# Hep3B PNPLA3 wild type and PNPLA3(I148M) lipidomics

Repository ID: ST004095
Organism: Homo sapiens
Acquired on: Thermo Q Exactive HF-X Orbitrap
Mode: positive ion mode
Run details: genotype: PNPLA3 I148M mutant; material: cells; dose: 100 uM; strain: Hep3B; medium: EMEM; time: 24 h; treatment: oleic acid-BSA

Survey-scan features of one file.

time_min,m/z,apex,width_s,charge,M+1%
15.53,933.2702,2.1e6,7,1,86
15.53,659.5054,8.0e5,12,-,-
15.53,638.6193,7.4e5,6,1,50
15.54,271.1515,1.1e6,23,-,-
15.54,730.6615,9.7e5,22,-,-
15.54,631.5277,7.5e5,7,1,58
15.56,647.4587,1.1e6,11,1,53
15.57,743.6790,5.7e5,14,-,-
15.60,874.6305,1.2e6,8,1,58
15.60,1148.8029,1.0e6,7,1,69
15.60,685.5184,5.9e5,6,-,-
15.62,669.6289,5.6e6,11,1,49
15.62,686.6561,4.2e6,10,1,52
15.62,801.6788,2.3e6,14,1,31
15.62,684.5692,2.2e6,6,1,46
15.62,713.6655,1.9e6,8,1,40
15.62,1110.7866,8.5e5,5,1,59
15.62,692.6153,6.0e5,10,-,-
15.62,730.6894,5.7e5,6,-,-
15.62,742.6825,5.4e5,9,-,-
15.63,690.6503,6.6e6,5,1,45
15.63,649.6605,2.2e6,11,1,42
15.63,1314.2016,1.6e6,5,1,82
15.63,771.6377,1.3e6,7,-,-
15.63,972.7337,9.1e5,6,1,59
15.63,729.6898,7.5e5,7,-,-
15.65,822.6365,3.0e6,15,1,54
15.66,848.6525,6.0e6,15,1,59
15.66,832.6613,4.5e6,6,1,55
15.66,792.6705,3.6e6,5,1,56
15.66,652.6232,7.7e5,7,1,46
15.66,608.5986,7.4e5,7,1,63
15.66,870.6332,5.9e5,9,-,-
15.68,577.5744,1.2e6,4,-,-
15.68,821.6498,9.2e5,12,-,-
15.68,1481.2725,8.9e5,4,1,88
15.68,917.6827,5.6e5,13,-,-
15.68,601.4717,5.4e5,33,-,-
15.69,748.6209,4.1e6,23,-,-
15.69,825.1735,8.6e5,7,-,-
15.69,750.6283,6.7e5,12,-,-
15.69,203.4233,6.0e5,15,-,-
15.71,806.9361,2.1e6,3,-,-
15.71,820.5142,2.0e6,4,-,-
15.71,1626.3624,1.9e6,8,1,119
15.71,833.1593,1.2e6,10,-,-
15.71,807.9284,1.0e6,10,-,-
15.71,821.5303,9.8e5,4,-,-
15.71,971.6405,7.2e5,20,1,71
15.71,798.5970,5.2e5,12,-,-
15.72,897.6345,1.3e6,10,-,-
15.72,426.3190,1.2e6,9,2,55
15.72,1242.0048,1.1e6,7,2,104
15.72,857.7203,1.0e6,14,1,56
15.72,446.8325,8.8e5,11,2,75
15.72,1231.0108,5.6e5,6,2,132
15.74,814.7588,1.8e6,12,-,-
15.74,1648.3424,1.2e6,7,1,108
15.74,203.4173,1.1e6,13,-,-
15.74,836.1700,1.1e6,10,-,-
15.74,203.6681,5.8e5,12,-,-
15.75,851.6364,4.4e6,19,1,58
15.75,774.6371,2.6e6,24,-,-
15.75,749.6239,2.1e6,19,-,-
15.75,903.6532,1.6e6,11,1,56
15.75,819.6931,1.4e6,11,1,50
15.75,795.6735,1.1e6,15,-,-
15.77,939.8464,1.2e6,8,1,71
15.77,1587.2780,9.1e5,9,1,136
15.77,813.2606,7.6e5,12,1,50
15.78,1613.2925,2.3e6,7,1,107
15.78,796.5836,1.6e6,8,1,57
15.78,1635.2727,5.5e5,7,1,87
15.80,822.5974,3.9e6,7,1,56
15.80,916.6771,9.5e5,14,-,-
15.80,1574.2049,8.2e5,4,1,72
15.80,898.6404,6.4e5,11,-,-
15.80,796.6773,5.4e5,14,-,-
15.81,659.5964,3.6e6,8,1,47
15.81,633.5800,1.9e6,8,1,53
15.81,214.4710,9.9e5,23,-,-
15.81,1387.8814,7.7e5,5,1,74
15.81,571.4609,7.1e5,295,-,-
15.81,1470.2189,7.1e5,5,1,108
15.81,1600.2247,6.7e5,4,1,98
15.81,618.6185,5.3e5,4,-,-
15.81,230.1237,5.2e5,230,-,-
15.81,844.5778,5.1e5,5,-,-
15.83,1365.8974,2.1e6,6,1,75
15.83,628.6026,1.9e6,6,1,52
15.83,652.5877,1.7e6,7,1,58
15.83,1139.8112,1.7e6,5,1,64
15.83,848.6137,1.6e6,6,1,47
15.83,668.5917,1.5e6,7,-,-
15.83,647.6158,1.4e6,5,-,-
15.83,1382.9255,1.4e6,5,1,71
15.83,1144.7698,9.8e5,7,-,-
15.83,1355.8785,8.9e5,5,1,86
15.83,748.5839,8.8e5,9,1,49
15.83,873.6434,6.6e5,13,-,-
15.83,673.5204,6.4e5,5,-,-
15.83,1455.2551,6.3e5,6,1,93
15.84,602.5866,7.1e6,6,1,41
15.84,642.5791,5.0e6,6,1,48
15.84,664.5872,3.0e6,5,-,-
15.84,657.5428,1.4e6,5,1,60
15.84,664.6355,1.0e6,6,-,-
15.84,1482.2166,6.2e5,5,1,67
15.84,1148.7880,5.3e5,6,-,-
15.86,784.6659,5.8e6,6,1,47
15.86,690.6030,2.9e6,7,1,53
15.86,669.5432,2.6e6,5,1,38
15.86,806.6483,2.1e6,5,1,68
15.86,695.5588,1.8e6,6,1,40
15.86,766.6552,1.6e6,6,1,59
15.86,775.6406,1.4e6,24,-,-
15.86,626.5717,1.4e6,6,1,47
15.86,808.5826,1.3e6,59,-,-
15.86,628.4994,1.1e6,293,-,-
15.86,685.5159,8.8e5,5,1,49
15.86,711.5322,7.5e5,7,1,63
15.86,1444.2044,6.4e5,10,1,103
15.86,673.5768,6.2e5,5,1,44
15.87,814.6197,1.6e6,13,-,-
15.87,631.5272,1.4e6,6,1,42
15.87,339.2892,1.1e6,8,-,-
15.87,1154.8146,7.2e5,6,1,43
15.87,647.5014,7.2e5,5,-,-
15.87,327.2893,5.3e5,5,-,-
15.89,1178.8139,1.8e6,6,1,78
15.89,872.6400,1.4e6,15,-,-
15.89,827.6323,7.7e5,13,-,-
15.89,417.3361,6.5e5,7,-,-
15.89,813.8003,5.9e5,7,-,-
15.89,743.6312,5.7e5,4,1,50
15.90,721.5740,4.9e6,6,1,50
15.90,246.1012,1.2e6,269,-,-
15.90,1534.2509,5.8e5,5,1,104
15.92,737.5475,2.6e6,6,1,47
15.92,699.6033,2.0e6,102,1,55
15.93,850.6307,5.1e6,7,-,-
15.93,841.7064,1.5e6,17,-,-
15.93,812.6642,5.2e5,13,-,-
15.94,838.6296,2.8e6,23,-,-
15.96,824.6522,4.6e6,19,1,49
15.97,861.6838,9.4e5,16,1,61
15.99,839.6338,1.4e6,20,-,-
15.99,877.6407,6.3e5,11,1,84
15.99,880.6184,5.4e5,11,1,43
16.00,864.6457,3.0e6,15,1,62
16.00,826.6652,7.0e5,15,-,-
16.02,584.4730,1.2e6,311,-,-
16.03,666.6362,5.5e5,4,-,-
16.05,850.6688,3.3e6,20,1,56
16.08,593.5979,4.2e6,11,1,40
16.08,846.6267,1.3e6,17,1,51
16.08,615.5801,9.5e5,12,-,-
16.09,1339.8829,7.3e6,6,1,79
16.09,656.5951,5.9e6,5,1,61
16.09,634.6132,5.4e6,5,1,46
16.09,616.6034,4.6e6,6,1,44
16.09,790.6304,4.5e6,20,1,42
16.09,1356.9092,3.7e6,6,1,82
16.09,1361.8647,3.0e6,5,1,66
16.09,678.6507,1.4e6,5,1,41
16.09,672.5681,6.9e5,4,1,43
16.12,794.6054,6.9e5,8,1,75
16.14,1152.7983,4.0e6,5,1,76
16.14,892.6790,2.8e6,16,1,63
16.14,716.6213,6.5e5,7,-,-
16.14,832.6635,5.9e5,6,1,51
16.15,1174.7798,5.6e5,5,1,73
16.17,1162.8188,6.6e6,6,1,72
16.17,690.6033,1.3e6,4,1,53
16.17,695.5582,1.0e6,6,1,43
16.17,598.5922,7.0e5,5,1,29
16.18,1179.8457,1.6e6,4,1,72
16.18,1184.8002,1.2e6,6,1,79
16.18,742.6343,1.2e6,8,1,73
16.20,730.6597,1.2e6,30,-,-
16.21,648.6282,1.4e6,5,1,44
16.21,669.5430,1.1e6,5,1,46
16.21,664.5873,6.7e5,5,-,-
16.21,670.6075,6.1e5,5,1,56
16.21,592.6026,5.1e5,5,-,-
16.24,1028.9173,1.1e6,31,1,49
16.24,707.4909,7.1e5,30,1,48
16.26,792.6715,6.0e6,12,1,63
16.26,797.6263,4.3e6,11,1,53
16.27,819.6853,2.3e6,11,1,50
16.27,766.6556,2.0e6,11,1,53
16.27,771.6106,1.3e6,11,1,64
16.29,813.5984,1.2e6,9,-,-
16.29,608.5975,1.1e6,11,1,47
16.29,630.5794,1.1e6,9,1,41
16.29,879.7399,5.1e5,11,-,-
16.30,981.2789,6.4e6,7,1,87
16.30,980.2783,6.3e6,7,-,-
16.32,508.5454,2.0e6,6,1,40
16.32,1027.9126,1.2e6,34,-,-
16.32,1007.2894,1.1e6,6,1,76
16.32,590.5872,1.0e6,11,1,47
16.32,990.7450,9.1e5,7,1,51
16.32,493.3887,8.9e5,14,-,-
16.32,760.6928,7.6e5,17,-,-
16.32,857.6836,7.4e5,12,-,-
16.35,721.5747,8.2e5,6,1,43
16.37,716.6188,1.1e6,10,-,-
16.38,939.8485,3.7e6,7,1,65
16.38,622.6131,7.1e5,6,1,36
16.40,816.7008,7.4e6,19,1,27
16.40,647.5493,1.2e6,6,-,-
16.40,852.6442,1.0e6,6,1,49
16.40,919.8798,8.5e5,7,1,47
16.40,956.8758,7.5e5,8,1,69
16.40,794.6416,6.2e5,14,-,-
16.41,1294.1121,6.9e6,7,1,79
16.41,313.2735,3.2e6,5,1,19
16.41,1177.8304,8.1e5,7,1,94
16.41,866.6623,7.6e5,17,-,-
16.41,868.7238,5.9e5,5,1,64
16.41,1310.0879,5.6e5,7,1,73
16.41,302.3053,5.5e5,42,-,-
16.42,1158.7849,5.4e6,7,1,66
16.42,632.6335,3.4e6,5,1,44
16.42,1118.7918,3.3e6,5,1,56
16.42,985.8815,2.2e6,135,-,-
16.42,614.4836,1.9e6,313,-,-
16.42,693.6141,1.5e6,6,1,39
16.42,868.6784,1.5e6,33,1,47
16.42,1289.1569,1.4e6,6,1,96
16.42,650.6419,8.9e5,5,1,57
16.42,974.7494,8.2e5,5,1,52
16.42,747.5679,5.8e5,44,-,-
16.42,1000.7655,5.6e5,5,-,-
16.42,408.3683,5.3e5,82,-,-
16.44,1315.1722,3.8e6,5,1,80
16.44,649.5766,3.0e6,5,1,43
16.44,832.6213,1.8e6,6,1,48
16.44,1336.0998,1.3e6,4,1,77
16.44,540.4469,1.2e6,302,-,-
16.44,667.6599,5.5e5,8,-,-
16.46,722.6289,7.0e5,5,1,35
16.47,798.6817,2.7e6,6,1,58
16.47,841.7151,1.7e6,12,1,58
16.47,648.6279,1.4e6,5,-,-
16.47,780.6708,9.7e5,5,1,48
16.49,634.6133,4.2e6,4,1,46
16.49,790.6868,2.5e6,17,1,30
16.49,579.5346,1.2e6,5,1,46
16.49,820.6610,6.0e5,5,1,55
16.50,616.6030,3.5e6,5,1,41
16.50,619.5273,3.1e6,5,1,39
16.50,614.5719,2.7e6,4,1,42
16.50,1242.0812,2.5e6,4,1,90
16.50,656.5955,1.6e6,5,-,-
16.50,635.5013,9.5e5,4,1,29
16.50,352.2457,9.2e5,98,-,-
16.50,830.7088,7.8e5,8,1,48
16.50,1263.1418,7.5e5,9,1,94
16.50,1216.0646,6.1e5,4,1,60
16.52,605.5504,6.2e6,5,1,42
16.52,341.3051,5.9e6,5,1,20
16.52,661.5170,5.2e6,5,1,43
16.52,1268.0972,4.7e6,6,1,92
16.52,965.8644,8.6e5,8,1,69
16.52,623.5608,6.1e5,10,-,-
16.52,670.6343,5.5e5,19,-,-
16.56,732.5903,9.2e5,7,1,44
16.59,826.6310,9.8e5,7,1,40
16.59,697.5742,7.9e5,6,1,41
16.61,758.6061,2.5e6,9,1,49
16.61,692.6186,1.1e6,7,-,-
16.61,602.5847,5.4e5,6,-,-
16.62,580.6027,3.2e6,6,1,54
16.64,744.6983,5.1e5,15,1,72
16.67,1318.2330,5.9e6,5,1,82
16.67,686.5850,4.1e6,5,1,48
16.67,654.6143,3.5e6,6,1,47
16.67,676.6714,2.7e6,5,1,50
16.67,612.6080,2.5e6,5,1,58
16.67,1296.2516,1.8e6,4,1,100
16.67,974.7496,1.8e6,5,1,55
16.67,1302.2404,1.4e6,5,1,99
16.67,1280.2582,9.1e5,4,1,97
16.67,706.6815,8.9e5,6,-,-
16.67,264.2684,8.4e5,5,-,-
16.71,808.6212,3.2e6,6,1,46
16.71,1026.9486,6.9e5,6,-,-
16.73,1011.9171,2.5e6,7,1,87
16.73,989.8621,1.7e6,7,1,79
16.73,838.6301,5.7e5,6,1,53
16.74,947.9113,3.3e6,7,1,66
16.79,823.6667,1.7e6,18,1,49
16.81,838.7127,1.5e6,5,1,54
16.81,860.6934,5.8e5,5,1,46
16.82,628.6000,4.1e6,6,1,43
16.82,650.6561,2.7e6,6,1,44
16.82,656.6338,9.4e5,6,1,46
16.82,696.6261,9.4e5,8,1,47
16.84,723.6016,4.4e6,215,-,-
16.84,666.6529,3.3e6,6,1,41
16.84,660.5689,1.3e6,6,1,43
16.84,674.6452,1.2e6,6,1,60
16.84,634.6133,6.2e5,5,1,44
16.85,714.6898,6.2e5,6,1,57
16.85,586.5922,5.8e5,7,-,-
16.87,697.6620,5.6e5,7,1,60
16.90,1150.8189,1.2e6,8,1,67
16.91,1054.2971,3.1e6,5,-,-
16.91,687.6309,2.4e6,242,1,27
16.91,1102.8048,1.5e6,9,1,70
16.93,1055.2977,3.4e6,5,1,91
16.93,850.6289,1.7e6,6,1,50
16.93,825.6563,6.7e5,7,-,-
16.93,744.6478,5.5e5,7,-,-
16.94,636.6291,1.1e6,6,-,-
16.96,820.7033,8.3e5,8,1,76
16.97,745.6565,6.6e6,191,1,46
16.97,800.6512,9.1e5,25,-,-
16.97,826.6667,6.6e5,55,-,-
16.99,708.6102,1.7e6,17,1,35
17.02,876.6447,6.9e5,6,1,58
17.04,812.6973,7.4e6,6,-,-
17.04,834.6790,2.4e6,6,1,51
17.04,794.6866,2.0e6,6,1,54
17.05,863.6984,1.1e6,18,1,63
17.07,1367.9143,1.3e6,6,1,84
17.07,686.5854,1.2e6,5,1,45
17.07,1384.9410,7.4e5,6,1,90
17.07,654.6386,5.6e5,6,1,46
17.08,692.6664,3.1e6,6,1,47
17.10,383.3308,1.9e6,6,-,-
17.10,780.6265,5.1e5,7,1,57
17.12,824.6138,1.3e6,7,1,54
17.12,661.6125,7.8e5,7,1,46
17.12,1180.8289,7.1e5,6,1,77
17.13,876.6849,1.2e6,23,1,57
17.13,736.5068,5.2e5,39,-,-
17.18,729.6604,2.6e6,177,-,-
17.18,644.6340,1.4e6,5,1,64
17.18,1028.7891,7.7e5,9,1,64
17.18,739.5713,5.6e5,140,-,-
17.19,662.6446,1.6e6,5,1,67
17.21,624.6288,9.9e5,5,1,49
17.24,820.7026,7.6e5,10,-,-
17.25,852.6469,3.6e6,6,1,58
17.27,844.6791,3.7e6,27,1,52
17.27,650.6432,1.1e6,6,1,41
17.27,821.7068,7.3e5,14,1,41
17.28,892.6750,5.4e5,16,1,54
17.30,984.9052,4.3e6,4,1,89
17.30,989.8617,3.6e6,7,1,69
17.30,776.6528,1.8e6,21,1,48
17.30,1026.9451,1.2e6,6,1,51
17.30,1025.9330,8.8e5,7,-,-
17.31,1011.9172,5.3e6,7,1,73
17.31,803.6717,8.2e5,22,-,-
17.31,808.9308,7.6e5,10,-,-
17.31,822.5536,7.3e5,10,-,-
17.31,905.6706,6.1e5,13,-,-
17.31,816.7940,5.2e5,14,-,-
17.33,947.9114,5.0e6,7,1,74
17.33,1246.1620,8.2e5,5,-,-
17.36,1164.8344,5.8e6,5,1,72
17.36,1181.8617,1.4e6,5,1,68
17.36,1186.8160,1.0e6,5,1,60
17.36,369.3515,8.9e5,8,1,22
17.36,878.6982,8.0e5,36,1,71
17.36,384.3255,7.4e5,45,-,-
17.36,797.6900,5.6e5,14,-,-
17.37,620.6340,4.6e6,5,1,47
17.37,852.6842,3.6e6,20,1,52
17.37,642.6164,1.2e6,4,1,41
17.37,664.6718,6.6e5,5,-,-
17.39,618.6183,7.3e6,6,1,44
17.39,658.6119,6.6e6,5,1,46
17.39,680.6668,1.7e6,5,-,-
17.39,674.5823,8.6e5,9,1,46
17.40,828.6459,6.7e5,6,1,63
17.42,269.2263,3.1e6,6,1,23
17.42,1128.3156,1.8e6,4,1,98
17.43,536.5768,7.2e5,5,1,41
17.43,624.6281,7.1e5,6,1,44
17.45,673.5742,1.2e6,6,-,-
17.45,669.6267,9.9e5,37,-,-
17.45,1325.1982,7.0e5,5,1,74
17.46,1283.1578,7.0e6,5,1,84
17.46,694.6344,6.2e6,5,1,44
17.46,699.5899,4.8e6,5,1,51
17.46,1246.1622,2.7e6,6,1,85
17.46,1288.1119,1.9e6,5,1,100
17.46,1310.1686,1.9e6,7,1,110
17.46,715.5633,1.4e6,5,1,58
17.46,395.3519,1.4e6,5,1,25
17.46,659.5962,1.2e6,4,1,46
17.46,339.2893,1.0e6,5,-,-
17.46,868.7087,6.3e5,6,-,-
17.46,367.3358,6.1e5,5,-,-
17.48,854.6948,7.2e5,18,-,-
